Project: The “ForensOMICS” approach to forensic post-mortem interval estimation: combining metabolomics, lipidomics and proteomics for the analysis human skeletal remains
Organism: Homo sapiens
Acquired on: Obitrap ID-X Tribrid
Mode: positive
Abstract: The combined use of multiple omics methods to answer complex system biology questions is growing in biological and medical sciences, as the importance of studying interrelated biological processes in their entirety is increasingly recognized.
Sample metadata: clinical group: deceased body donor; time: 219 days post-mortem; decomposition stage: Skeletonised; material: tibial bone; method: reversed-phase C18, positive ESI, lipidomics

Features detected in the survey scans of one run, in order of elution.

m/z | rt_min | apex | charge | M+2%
668.594 | 9.31 | 3.9e5 | 1 | -
691.670 | 9.31 | 2.2e5 | - | -
574.519 | 9.33 | 3.3e5 | 1 | -
760.643 | 9.33 | 2.6e5 | - | -
529.461 | 9.33 | 2.2e5 | - | -
781.674 | 9.33 | 2.0e5 | - | -
752.639 | 9.34 | 1.9e5 | - | -
568.441 | 9.36 | 1.7e5 | - | -
912.706 | 9.36 | 1.6e5 | - | -
874.724 | 9.37 | 4.5e5 | 1 | -
682.633 | 9.37 | 3.4e5 | 1 | -
945.650 | 9.37 | 2.9e5 | - | -
940.737 | 9.37 | 2.1e5 | 1 | -
833.638 | 9.37 | 2.0e5 | - | -
453.361 | 9.37 | 1.9e5 | - | -
511.439 | 9.37 | 1.7e5 | - | -
531.386 | 9.37 | 1.7e5 | - | -
642.579 | 9.38 | 4.5e5 | 1 | -
695.480 | 9.38 | 1.7e5 | - | -
814.675 | 9.39 | 7.9e5 | 1 | -
602.586 | 9.39 | 5.2e5 | 1 | -
806.686 | 9.39 | 2.3e5 | - | -
598.488 | 9.39 | 1.8e5 | - | -
740.639 | 9.40 | 4.7e5 | - | -
545.576 | 9.40 | 2.3e5 | - | -
846.702 | 9.40 | 2.1e5 | - | -
742.691 | 9.43 | 4.1e5 | 1 | -
745.701 | 9.43 | 3.3e5 | 1 | -
749.604 | 9.43 | 3.3e5 | 1 | -
610.576 | 9.43 | 2.6e5 | - | -
745.590 | 9.43 | 2.5e5 | - | -
874.675 | 9.43 | 2.3e5 | - | -
378.322 | 9.43 | 2.2e5 | - | -
786.695 | 9.44 | 6.9e5 | 1 | -
767.657 | 9.44 | 6.3e5 | - | -
392.374 | 9.44 | 3.2e5 | - | -
583.592 | 9.44 | 2.6e5 | - | -
565.518 | 9.44 | 2.0e5 | - | -
967.661 | 9.44 | 1.9e5 | - | -
925.140 | 9.44 | 1.7e5 | - | -
510.366 | 9.44 | 1.7e5 | - | -
932.789 | 9.44 | 1.7e5 | - | -
729.549 | 9.46 | 2.0e5 | - | -
529.461 | 9.46 | 2.2e5 | - | -
871.691 | 9.46 | 2.0e5 | - | -
811.622 | 9.47 | 5.2e5 | 1 | -
547.506 | 9.47 | 3.0e5 | - | -
485.356 | 9.47 | 2.3e5 | - | -
860.270 | 9.47 | 1.8e5 | 1 | -
623.586 | 9.47 | 1.7e5 | - | -
824.696 | 9.48 | 2.8e5 | - | -
833.603 | 9.49 | 4.3e5 | - | -
771.609 | 9.49 | 4.2e5 | - | -
729.722 | 9.49 | 2.4e5 | - | -
798.630 | 9.49 | 2.3e5 | - | -
676.601 | 9.49 | 2.1e5 | - | -
854.742 | 9.49 | 1.7e5 | - | -
378.331 | 9.49 | 1.7e5 | - | -
627.101 | 9.51 | 2.8e5 | 3 | -
575.412 | 9.51 | 1.8e5 | - | -
974.748 | 9.53 | 4.8e5 | 1 | -
768.591 | 9.53 | 2.1e5 | - | -
683.499 | 9.53 | 2.0e5 | - | -
797.624 | 9.53 | 1.9e5 | - | -
744.685 | 9.53 | 1.6e5 | - | -
666.638 | 9.54 | 4.8e5 | 1 | -
596.597 | 9.55 | 7.2e5 | 1 | -
648.628 | 9.55 | 5.8e5 | 1 | -
792.670 | 9.55 | 5.2e5 | 1 | -
798.680 | 9.55 | 4.5e5 | 1 | -
717.557 | 9.55 | 2.7e5 | - | -
559.592 | 9.55 | 2.3e5 | - | -
933.792 | 9.55 | 2.0e5 | - | -
391.342 | 9.55 | 1.9e5 | - | -
904.755 | 9.55 | 1.9e5 | - | -
826.742 | 9.55 | 1.8e5 | - | -
906.770 | 9.55 | 1.7e5 | - | -
560.519 | 9.55 | 1.7e5 | - | -
656.594 | 9.55 | 7.9e5 | 1 | -
593.597 | 9.55 | 4.9e5 | 1 | -
638.655 | 9.55 | 4.2e5 | - | -
569.069 | 9.55 | 2.5e5 | - | -
770.666 | 9.55 | 2.3e5 | - | -
840.690 | 9.55 | 2.2e5 | - | -
756.671 | 9.55 | 1.7e5 | - | -
841.713 | 9.57 | 3.6e5 | - | -
602.943 | 9.57 | 1.6e5 | - | -
664.623 | 9.58 | 3.5e5 | 1 | -
617.605 | 9.58 | 3.3e5 | - | -
679.670 | 9.58 | 2.7e5 | - | -
620.576 | 9.58 | 2.1e5 | - | -
973.867 | 9.58 | 1.8e5 | - | -
612.592 | 9.58 | 1.7e5 | - | -
578.747 | 9.58 | 1.7e5 | - | -
930.773 | 9.59 | 1.8e5 | - | -
787.699 | 9.62 | 2.7e5 | - | -
763.620 | 9.62 | 2.5e5 | - | -
715.691 | 9.62 | 2.2e5 | - | -
704.615 | 9.62 | 1.9e5 | - | -
622.772 | 9.62 | 1.8e5 | - | -
723.628 | 9.63 | 7.4e5 | - | -
692.615 | 9.63 | 5.9e5 | 1 | 16
784.665 | 9.63 | 3.2e5 | 1 | -
859.691 | 9.63 | 2.7e5 | - | -
749.691 | 9.63 | 2.4e5 | - | -
909.620 | 9.63 | 1.7e5 | - | -
638.607 | 9.64 | 4.3e5 | 1 | -
830.663 | 9.64 | 3.9e5 | - | -
837.681 | 9.64 | 3.8e5 | 1 | -
590.586 | 9.64 | 3.4e5 | 1 | -
630.579 | 9.64 | 2.1e5 | - | -
854.706 | 9.64 | 1.8e5 | - | -
463.343 | 9.64 | 1.8e5 | - | -
725.551 | 9.65 | 6.0e5 | - | -
726.554 | 9.65 | 4.6e5 | - | -
547.506 | 9.65 | 3.0e5 | - | -
753.581 | 9.65 | 2.3e5 | 1 | -
743.562 | 9.65 | 2.3e5 | - | -
531.386 | 9.65 | 1.9e5 | - | -
510.365 | 9.65 | 1.7e5 | - | -
453.361 | 9.65 | 1.7e5 | - | -
810.680 | 9.66 | 3.3e5 | - | -
850.672 | 9.66 | 2.9e5 | 1 | -
583.744 | 9.66 | 2.1e5 | - | -
772.273 | 9.68 | 3.9e5 | 1 | 56
558.416 | 9.68 | 3.3e5 | - | -
831.667 | 9.68 | 2.6e5 | - | -
602.586 | 9.68 | 2.5e5 | 1 | -
674.500 | 9.68 | 1.6e5 | - | -
727.623 | 9.69 | 7.2e5 | 1 | -
560.518 | 9.69 | 2.3e5 | - | -
932.789 | 9.69 | 2.1e5 | - | -
1082.804 | 9.69 | 2.0e5 | - | -
885.706 | 9.69 | 2.0e5 | - | -
935.807 | 9.69 | 1.8e5 | - | -
960.820 | 9.69 | 1.7e5 | - | -
530.550 | 9.69 | 1.7e5 | - | -
836.654 | 9.69 | 3.5e5 | - | -
864.684 | 9.69 | 3.5e5 | 1 | -
513.524 | 9.69 | 2.0e5 | - | -
727.560 | 9.69 | 1.7e5 | - | -
642.111 | 9.69 | 1.7e5 | - | -
492.456 | 9.71 | 4.1e5 | 1 | -
891.742 | 9.71 | 3.4e5 | - | -
765.687 | 9.71 | 2.8e5 | - | -
936.808 | 9.71 | 2.3e5 | - | -
605.598 | 9.71 | 2.3e5 | - | -
808.700 | 9.71 | 2.2e5 | - | -
841.609 | 9.71 | 2.1e5 | - | -
758.665 | 9.71 | 2.0e5 | - | -
848.630 | 9.71 | 1.6e5 | - | -
1081.800 | 9.72 | 5.1e5 | - | -
859.102 | 9.72 | 2.0e5 | - | -
888.693 | 9.72 | 1.9e5 | - | -
871.571 | 9.74 | 6.4e5 | 1 | -
701.551 | 9.74 | 2.2e5 | - | -
892.746 | 9.74 | 1.8e5 | - | -
679.565 | 9.74 | 1.8e5 | - | -
696.592 | 9.75 | 2.6e5 | 1 | -
614.408 | 9.75 | 1.9e5 | - | -
727.526 | 9.75 | 1.6e5 | - | -
838.711 | 9.76 | 3.6e5 | 1 | -
569.435 | 9.77 | 5.7e5 | - | -
589.602 | 9.77 | 3.6e5 | 1 | -
621.607 | 9.77 | 2.0e5 | - | -
550.920 | 9.77 | 1.8e5 | - | -
640.587 | 9.77 | 1.7e5 | - | -
554.462 | 9.80 | 4.4e5 | - | -
828.757 | 9.80 | 2.8e5 | - | -
531.386 | 9.80 | 2.5e5 | - | -
829.761 | 9.80 | 2.4e5 | - | -
632.612 | 9.80 | 2.3e5 | - | -
598.488 | 9.80 | 2.0e5 | - | -
575.412 | 9.80 | 1.9e5 | - | -
685.565 | 9.80 | 1.8e5 | - | -
692.655 | 9.80 | 1.7e5 | - | -
725.550 | 9.81 | 3.7e5 | - | -
734.552 | 9.81 | 1.7e5 | - | -
727.642 | 9.82 | 7.6e5 | 1 | -
578.529 | 9.82 | 3.2e5 | - | -
794.685 | 9.82 | 2.7e5 | - | -
525.043 | 9.82 | 2.1e5 | - | -
703.564 | 9.83 | 3.7e5 | 1 | -
834.679 | 9.83 | 1.9e5 | - | -
698.608 | 9.84 | 7.2e5 | 1 | -
504.367 | 9.84 | 2.4e5 | - | -
786.696 | 9.85 | 6.4e5 | 1 | -
817.714 | 9.85 | 5.2e5 | 1 | -
844.585 | 9.85 | 3.2e5 | - | -
713.009 | 9.85 | 3.1e5 | - | -
536.403 | 9.85 | 2.9e5 | - | -
782.684 | 9.85 | 2.1e5 | - | -
441.329 | 9.85 | 2.0e5 | - | -
610.613 | 9.85 | 2.0e5 | - | -
576.534 | 9.85 | 1.9e5 | - | -
369.352 | 9.85 | 1.9e5 | - | -
602.943 | 9.85 | 1.8e5 | - | -
394.316 | 9.85 | 1.8e5 | - | -
763.620 | 9.85 | 1.7e5 | - | -
927.787 | 9.85 | 1.7e5 | - | -
